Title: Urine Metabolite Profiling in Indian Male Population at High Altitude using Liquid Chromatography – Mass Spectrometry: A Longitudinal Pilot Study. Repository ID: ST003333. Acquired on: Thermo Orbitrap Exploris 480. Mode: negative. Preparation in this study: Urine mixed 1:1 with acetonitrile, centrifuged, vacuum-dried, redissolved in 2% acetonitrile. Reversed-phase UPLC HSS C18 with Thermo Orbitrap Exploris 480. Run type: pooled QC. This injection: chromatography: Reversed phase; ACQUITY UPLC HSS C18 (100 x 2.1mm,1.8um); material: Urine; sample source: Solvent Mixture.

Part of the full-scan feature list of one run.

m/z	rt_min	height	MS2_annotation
359.1332	5.83	8.9e7	C16H23O9-
371.1330	5.85	4.2e7	C17H23O9-
259.0271	5.86	2.6e7
192.0658	5.88	2.1e7
361.1488	5.88	1.8e7
201.1124	5.90	3.3e8	C10H17O4-
171.0656	5.90	4.8e7
371.0967	5.90	3.8e7
187.0063	5.90	2.9e7
182.0815	5.90	1.8e7
259.1176	5.91	7.8e7	C12H19O6-
341.1226	5.91	3.4e7	C16H21O8-
127.0761	5.93	4.0e7
443.1903	5.93	2.8e7
225.1123	5.93	1.9e7
335.1334	5.93	1.9e7
264.0866	5.95	1.4e8	C13H15NO5 [M-H]-
242.0118	5.95	6.9e7	C9H8NO5S-
171.0656	5.95	6.0e7
239.0915	5.95	4.7e7	C12H15O5-
350.0866	5.96	7.8e7	C16H16NO8-
445.2060	5.96	2.1e7
215.0916	5.98	8.2e7	C10H15O5-
199.0968	5.98	5.4e7	C10H15O4-
170.0816	5.98	3.0e7	C8H12NO3-
289.0376	6.01	6.8e7	C11H13O7S-
271.0271	6.01	4.1e7	C11H11O6S-
501.1957	6.01	3.6e7	C23H33O12-
336.0712	6.03	7.4e7
193.0346	6.03	4.4e7
184.0971	6.03	3.8e7
416.1367	6.03	2.5e7
673.1498	6.03	2.4e7
375.1280	6.03	1.9e7
194.0451	6.05	2.1e8	Salicyluric acid, C9H9NO4 [M-H]-
345.1540	6.05	7.4e7	C16H25O8-
150.0555	6.05	4.2e7	C8H8NO2-
201.1124	6.05	4.2e7	C10H17O4-
373.1124	6.05	2.6e7
371.0967	6.06	3.7e7
245.0478	6.08	4.9e7	C10H13O5S-
238.1074	6.08	2.0e7
187.0063	6.10	2.5e9	C7H7O4S-
361.1125	6.10	2.1e7	C15H21O10-
538.1003	6.11	5.2e7
197.8070	6.11	2.3e7
107.0500	6.13	3.9e7
187.0020	6.13	3.1e7
173.0812	6.15	2.5e7	Suberic acid, C8H14O4 [M-H]-
187.0009	6.15	2.0e7
189.0104	6.15	1.9e7
283.0812	6.18	9.3e7	P-cresol glucuronide, C13H16O7 [M-H]-
217.1072	6.18	7.8e7	C10H17O5-
357.1175	6.18	1.8e7
547.1469	6.19	3.5e7
499.1801	6.23	3.5e7
687.1938	6.23	1.9e7
710.2278	6.23	1.8e7
350.0866	6.24	4.7e8	C16H16NO8-
701.1809	6.24	3.3e8	C32H33N2O16-
538.1003	6.24	2.4e8
193.0345	6.24	4.6e7
173.0812	6.26	1.5e8	Suberic acid, C8H14O4 [M-H]-
238.0169	6.26	4.6e7	C10H8NO4S-
633.2201	6.26	1.9e7
606.2281	6.28	9.9e7
373.1124	6.28	5.0e7	C16H21O10-
281.1131	6.28	3.3e7
363.1281	6.28	3.0e7	C15H23O10-
445.2059	6.28	3.0e7
443.1473	6.28	2.7e7
447.2216	6.28	1.9e7
255.1339	6.29	4.5e8	C12H19N2O4-
511.2751	6.29	3.0e7
145.0614	6.29	2.4e7
287.1488	6.29	2.1e7
219.1228	6.33	3.2e7	C10H19O5-
245.0478	6.33	2.3e7	C10H13O5S-
647.1990	6.33	1.8e7
459.1852	6.34	7.6e7	C21H31O11-
264.0866	6.34	2.0e7
359.1332	6.36	1.2e8	C16H23O9-
192.0658	6.38	6.8e7	C10H10NO3-
175.0969	6.39	2.5e7	C8H15O4-
185.0812	6.41	1.9e8	C9H13O4-
201.1124	6.41	3.4e7	C10H17O4-
379.1593	6.43	3.3e8	C16H27O10-
178.0503	6.43	7.6e7	C9H8NO3-
567.1730	6.43	6.1e7
373.1124	6.44	1.1e8	C16H21O10-
241.1072	6.44	2.0e7
375.1280	6.46	1.8e8	C16H23O10-
629.1521	6.46	1.1e8	C27H33O15S-
267.1339	6.46	9.0e7	C13H19N2O4-
569.1312	6.46	8.7e7	C25H29O13S-
599.1417	6.48	7.2e7	C26H31O14S-
363.0740	6.48	4.7e7	C14H19O9S-
403.1592	6.48	4.5e7	C18H27O10-
217.1072	6.50	1.4e8	C10H17O5-
341.1227	6.50	3.1e7
204.0658	6.51	2.9e7
445.2061	6.51	2.4e7
439.1591	6.53	4.7e7	C21H27O10-
446.1109	6.53	2.1e7
271.0635	6.53	2.0e7
285.1332	6.53	2.0e7
347.1696	6.53	1.9e7
283.1540	6.55	1.1e8	C15H23O5-
507.1885	6.55	2.7e7
211.0603	6.55	2.6e7
269.1496	6.55	2.4e7
212.0014	6.55	2.0e7
369.0812	6.55	2.0e7
361.1489	6.58	1.4e8	C16H25O9-
257.1496	6.58	1.0e8
265.1183	6.58	4.8e7	C13H17N2O4-
363.1645	6.58	3.6e7
185.0812	6.60	6.5e7	C9H13O4-
276.0900	6.60	5.8e7	C11H18NO5S-
445.1808	6.60	3.3e7	C19H29N2O10-
385.1851	6.60	1.9e7
297.1332	6.61	3.5e7	C15H21O6-
383.1695	6.61	3.2e7	C19H27O8-
259.0271	6.61	2.2e7
289.0376	6.61	2.2e7
383.1332	6.61	2.1e7
407.1905	6.61	1.8e7
197.0811	6.63	1.3e8	C10H13O4-
243.1228	6.63	4.7e7
459.1489	6.65	1.5e8	C20H27O12-
289.1645	6.65	2.1e7
231.1228	6.65	1.8e7
335.1335	6.66	4.1e7
443.1904	6.66	3.2e7
429.2111	6.66	3.1e7
447.1854	6.66	2.4e7
377.1437	6.66	2.2e7
473.1281	6.66	2.1e7
237.0395	6.66	1.8e7
245.0479	6.68	5.0e8	C10H13O5S-
425.1436	6.68	1.2e8	C20H25O10-
248.0951	6.68	1.0e8
245.0920	6.68	7.2e7
489.1751	6.68	4.8e7
457.1332	6.68	4.0e7
204.0655	6.68	1.7e7	C11H10NO3-
243.0765	6.70	3.1e8	C13H11N2O3-
485.1644	6.70	1.4e8	C22H29O12-
449.2009	6.70	9.1e7	C20H33O11-
100.0038	6.70	5.2e7
375.1644	6.70	4.0e7
215.0011	6.70	2.0e7
247.1540	6.70	1.8e7
345.1539	6.71	1.2e8	C16H25O8-
439.1591	6.71	1.1e8	C21H27O10-
204.0657	6.71	7.2e7	C11H10NO3-
399.1279	6.71	5.3e7
683.2431	6.71	2.3e7
543.2788	6.73	5.2e7	C27H43O11-
241.1072	6.73	5.0e7	C12H17O5-
513.2319	6.73	1.9e7
405.1748	6.75	6.5e8	C18H29O10-
811.3573	6.75	5.1e7	C36H59O20-
389.1436	6.75	3.4e7
373.1488	6.75	1.8e7
453.1383	6.76	8.7e7	C21H25O11-
631.3059	6.76	2.4e7
433.2060	6.76	1.9e7
723.2953	6.76	1.8e7
425.1258	6.76	1.7e7
269.1496	6.78	1.8e9	C13H21N2O4-
539.3064	6.78	5.0e8	C26H43N4O8-
187.0968	6.78	3.2e8	Azelaic acid, C9H16O4 [M-H]-
615.3109	6.78	9.9e7	C29H47N2O12-
395.1153	6.78	5.2e7
307.1321	6.78	2.5e7
237.1235	6.78	2.4e7
455.1537	6.78	2.4e7
655.3061	6.78	2.1e7
695.3366	6.78	2.0e7
655.3243	6.80	1.2e8
385.1673	6.80	8.3e7	C19H29O6S-
414.1938	6.80	4.3e7
245.1384	6.80	2.5e7
429.1748	6.80	1.8e7
377.1801	6.81	5.0e7	C17H29O9-
400.1418	6.81	1.9e7
203.1280	6.81	1.8e7
709.3162	6.83	3.9e7
724.3522	6.83	3.0e7
441.1747	6.83	2.3e7
439.1591	6.85	3.7e8	C21H27O10-
541.2632	6.85	1.1e8	C27H41O11-
355.1019	6.85	7.2e7	C16H19O9-
178.0503	6.85	7.1e7	C9H8NO3-
879.3256	6.85	6.2e7
199.0062	6.85	5.4e7
201.0219	6.85	3.6e7
981.4297	6.85	3.4e7
795.2686	6.85	2.8e7
